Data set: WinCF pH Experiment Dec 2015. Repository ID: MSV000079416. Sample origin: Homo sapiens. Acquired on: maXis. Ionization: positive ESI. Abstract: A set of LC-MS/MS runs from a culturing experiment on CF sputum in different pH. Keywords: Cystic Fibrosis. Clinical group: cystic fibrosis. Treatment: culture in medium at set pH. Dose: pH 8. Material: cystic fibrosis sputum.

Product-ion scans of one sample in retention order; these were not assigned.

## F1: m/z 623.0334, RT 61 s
strong (>30%): 540.0061 623.0303
medium (5-30%): 122.0609 159.0516 160.0258 167.9986 204.9767 225.9313 262.8843 269.9413 283.0334 286.8924 331.9537 339.2846 364.1549 411.0591 414.9638 416.9604 420.0878 454.9336 456.0070 475.9943 476.9276 477.9862 478.9766 480.9779 503.8664 540.0533 545.8991 545.9409 558.0149 563.2147 563.3232 573.1464
weak (<5%): 378.7554 526.9127

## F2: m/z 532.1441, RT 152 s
strong (>30%): 112.0514
medium (5-30%): 95.0213 113.0483 127.0479 130.0499 143.0783 152.0560 167.0904 168.0631 171.0736 174.0583 182.8394 189.0958 190.0867 196.0444 197.0226 207.0842 210.1246 242.9801 245.1261 268.1252 286.1383 299.1729 302.0927 328.1617 338.1103 340.1530 341.1400 354.8978 374.9889 393.1578 395.0245 411.1599 443.3441 450.0623 481.2090

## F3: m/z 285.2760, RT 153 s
strong (>30%): 136.0608
medium (5-30%): 99.0687 104.0829 112.0813 119.0555 119.9595 120.0401 127.0479 128.0064 129.0634 129.0995 135.1035 137.0643 138.0842 143.9904 145.9603 153.8748 158.0553 158.9563 163.1439 165.0742 172.0604 177.2303 186.0629 197.0254 199.1012 200.9173 214.0531 219.1053 226.0060 227.1401 228.1329 268.1610 278.0888

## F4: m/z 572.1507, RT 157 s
strong (>30%): 152.0564
medium (5-30%): 98.0957 99.0485 110.0742 117.0662 134.0380 135.0341 138.0491 142.0884 143.0783 145.0466 152.0995 153.0375 153.0562 154.0671 168.0733 171.0657 173.0422 200.9849 207.0734 214.1199 225.0903 240.0976 240.1284 244.0534 290.0932 318.1523 325.2368 357.1765 386.2002 390.6744 411.1395 438.2688 447.7119 451.1930 556.2868

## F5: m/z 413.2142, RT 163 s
strong (>30%): 143.1174 171.0794 229.1227
medium (5-30%): 103.0148 110.0701 125.0705 152.0609 153.0548 167.1084 171.1152 187.1056 251.0973 253.1964 255.7841 270.1603 296.9867 300.1280 302.0924 311.1670 321.2305 321.6725 328.1689 332.1639 338.0920 353.1623 359.2703 369.6954 382.8480 382.8986 384.2184 408.7087 411.3386

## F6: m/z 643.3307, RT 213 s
strong (>30%): 229.1538 286.1384 415.1790
medium (5-30%): 116.0768 126.0603 130.0272 136.0762 171.0720 177.1138 187.0729 199.0731 199.9463 211.1429 220.1116 223.1045 227.1056 230.1551 254.0820 258.1613 271.1544 310.1263 312.2303 318.1452 340.1872 342.1871 357.0956 387.1825 388.1896 401.1854 451.2733 477.1315 488.7781 539.3928 572.5753 585.2597 638.3206

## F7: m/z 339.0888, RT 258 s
strong (>30%): 189.0206 207.0316 225.0436
medium (5-30%): 105.0708 110.0951 117.0022 118.0642 121.0637 130.0712 131.0174 142.1572 145.0327 148.0282 153.1040 164.9159 165.0181 173.0448 178.1127 183.0464 190.0256 190.0538 192.0900 206.0869 208.0348 209.0339 209.0598 209.1058 239.1223 240.1224 250.9839 252.0653 253.0731 283.0669 283.0970 290.1137 291.3577

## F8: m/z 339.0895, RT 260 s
strong (>30%): 189.0206 207.0314 225.0421
medium (5-30%): 116.9981 119.9944 124.0854 135.0295 145.0326 145.1042 146.0334 147.0399 153.0695 167.1109 170.0507 172.1360 173.0507 190.0228 193.1024 207.1012 208.0332 210.0255 226.0425 227.0699 233.0198 234.0679 238.0475 314.2217
weak (<5%): 129.0544 135.1219 172.0943 191.0211 191.0549 209.0281 262.1210 295.1942 301.0567

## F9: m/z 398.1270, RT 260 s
strong (>30%): 189.0223 207.0325 225.0419
medium (5-30%): 105.0697 190.0230 193.0130 208.0318 226.0429 227.0391 232.0784 248.0546 250.0871 266.0658 267.0739 323.1121
weak (<5%): 112.1086 115.9719 155.0334 158.8661 165.1278 170.0493 173.0418 184.1642 206.8553 215.0350 223.0052 223.1417 229.1368 235.1336 249.0476 250.0588 268.0959 270.1705 333.1355 355.1712 356.0558

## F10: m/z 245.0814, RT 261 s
strong (>30%): 105.0704 170.0481 189.0211 207.0313 225.0404
medium (5-30%): 91.0526 103.0523 104.0565 106.0750 111.0482 117.0018 122.0302 133.0640 140.0227 144.9964 145.0309 148.1176 149.1355 155.1102 164.1993 171.0462 178.0967 183.0410 188.0449 191.0623 198.1514 200.1207 202.0856 205.1007 208.0329 209.0330 220.0744 222.0315 226.0419 245.0825
weak (<5%): 110.0638

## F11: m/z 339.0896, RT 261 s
strong (>30%): 189.0207 207.0317 225.0427
medium (5-30%): 100.9912 106.0716 117.0019 125.0905 128.0582 145.0320 146.0972 147.0623 148.9025 155.0854 157.0996 162.0742 163.1033 164.0185 164.0389 169.0593 169.0826 173.0291 189.1341 190.0221 192.0569 197.1258 197.1956 200.0392 205.0011 208.0360 209.0335 209.0597 226.0414 227.0718 228.0777 233.1503 243.0555

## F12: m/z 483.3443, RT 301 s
strong (>30%): 337.2527 412.2831
medium (5-30%): 107.0874 122.0961 150.1008 157.1038 158.0788 162.1313 183.1244 199.1469 210.0641 212.1176 214.1403 215.1363 224.1331 227.1377 231.1724 235.1458 238.1334 241.1986 244.1404 263.1697 272.0488 296.2608 301.2016 315.1162 318.2127 319.2916 338.2534 359.2362 361.2587 412.5005 413.2856 415.7800 431.3009 457.1836
